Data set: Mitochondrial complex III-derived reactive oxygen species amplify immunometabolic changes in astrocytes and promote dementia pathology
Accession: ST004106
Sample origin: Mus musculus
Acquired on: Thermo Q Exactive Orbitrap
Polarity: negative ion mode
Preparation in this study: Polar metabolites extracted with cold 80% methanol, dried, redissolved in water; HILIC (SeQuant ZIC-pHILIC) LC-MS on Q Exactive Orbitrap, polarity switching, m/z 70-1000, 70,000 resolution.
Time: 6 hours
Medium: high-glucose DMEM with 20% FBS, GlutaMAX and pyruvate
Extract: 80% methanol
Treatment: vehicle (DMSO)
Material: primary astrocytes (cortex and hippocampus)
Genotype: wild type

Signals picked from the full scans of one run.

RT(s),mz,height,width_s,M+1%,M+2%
732,246.968,8.7e5,7,-,-
734,247.039,4.8e5,10,-,-
735,606.074,2.1e7,9,20,5
735,338.988,2.0e6,5,6,-
735,302.533,1.6e6,12,23,-
735,268.916,7.1e5,6,-,-
735,333.059,7.0e5,7,11,-
735,307.151,6.5e5,12,12,-
735,360.016,6.0e5,5,-,-
736,96.969,1.5e7,4,-,-
736,168.990,4.4e6,8,3,-
737,266.967,5.2e6,5,3,-
737,159.030,4.1e6,8,7,-
737,364.944,9.1e5,5,-,-
737,115.040,6.6e5,123,-,-
737,260.023,4.6e5,17,-,-
739,402.994,1.6e6,7,11,-
739,229.011,5.6e5,8,-,-
740,78.959,2.0e7,5,-,-
740,147.030,3.2e6,10,8,-
740,426.022,3.1e6,22,12,3
740,132.946,2.7e6,4,-,-
740,129.019,7.6e5,12,-,-
740,237.988,6.6e5,6,-,-
741,117.019,8.3e6,7,4,-
741,191.020,4.0e6,14,7,-
741,174.947,3.6e6,31,-,-
741,96.966,2.2e6,10,-,-
741,194.873,7.2e5,17,-,-
741,96.994,5.3e5,10,-,-
742,128.035,3.6e6,17,-,-
742,158.925,3.0e6,17,-,-
742,314.892,4.8e5,16,-,-
743,194.946,6.3e8,17,0,2
743,96.969,3.3e8,11,0,1
743,176.936,2.4e8,17,0,2
743,292.923,1.4e8,16,1,3
743,78.959,2.3e7,8,-,-
743,412.869,1.4e6,19,-,-
743,238.981,5.6e5,33,-,-
743,276.936,5.4e5,23,-,-
743,392.904,4.7e5,14,-,-
744,390.900,1.2e7,14,-,-
744,132.946,4.0e6,6,-,-
744,488.876,2.7e6,16,-,-
744,134.943,1.4e6,16,-,-
744,156.990,8.3e5,23,-,-
744,97.974,6.5e5,19,-,-
746,117.019,4.9e6,8,-,-
746,194.934,1.9e6,17,-,-
746,314.905,1.6e6,49,-,-
746,334.879,1.5e6,40,-,-
746,586.853,1.1e6,16,-,-
746,292.940,8.6e5,16,-,-
746,176.925,7.8e5,16,-,-
746,194.876,7.5e5,16,-,-
746,194.929,7.1e5,12,-,-
746,194.964,5.4e5,16,-,-
747,176.944,1.4e6,14,-,-
747,216.928,1.0e6,43,-,-
747,684.830,7.4e5,14,-,-
747,194.960,7.0e5,23,-,-
747,96.944,6.1e5,12,-,-
747,292.937,5.2e5,10,-,-
748,414.845,6.6e6,31,-,-
748,194.956,4.0e6,14,-,-
748,96.973,2.2e6,12,-,-
748,112.040,1.9e6,16,4,-
748,287.994,9.6e5,22,7,-
748,510.843,4.7e5,16,-,-
749,190.018,1.8e6,16,-,-
749,96.973,1.4e6,6,-,-
749,96.974,5.5e5,22,-,-
750,175.025,2.4e6,14,8,-
750,112.999,9.0e5,27,-,-
752,87.009,7.1e5,125,-,-
754,398.885,8.7e5,34,-,-
754,221.066,4.6e5,28,-,-
755,96.969,2.0e8,11,-,-
755,512.822,5.6e6,36,-,-
757,254.913,9.6e5,30,-,-
758,78.959,2.0e7,18,-,-
758,89.024,1.3e6,17,-,-
758,88.004,8.7e5,31,-,-
759,128.035,3.2e6,9,-,-
759,194.956,1.4e6,10,-,-
759,259.022,1.3e6,18,9,7
760,356.999,6.7e5,21,7,-
761,145.014,5.9e6,5,-,-
761,163.025,1.3e6,5,-,-
761,178.972,6.5e5,46,-,-
763,135.945,7.4e5,22,-,-
765,128.035,2.9e6,80,-,-
765,289.115,6.6e5,12,13,-
766,124.040,4.9e5,117,-,-
768,196.894,5.5e6,39,-,-
768,78.959,4.7e6,12,-,-
768,112.999,8.5e5,10,6,-
768,610.799,8.1e5,44,8,8
768,135.945,7.8e5,11,-,-
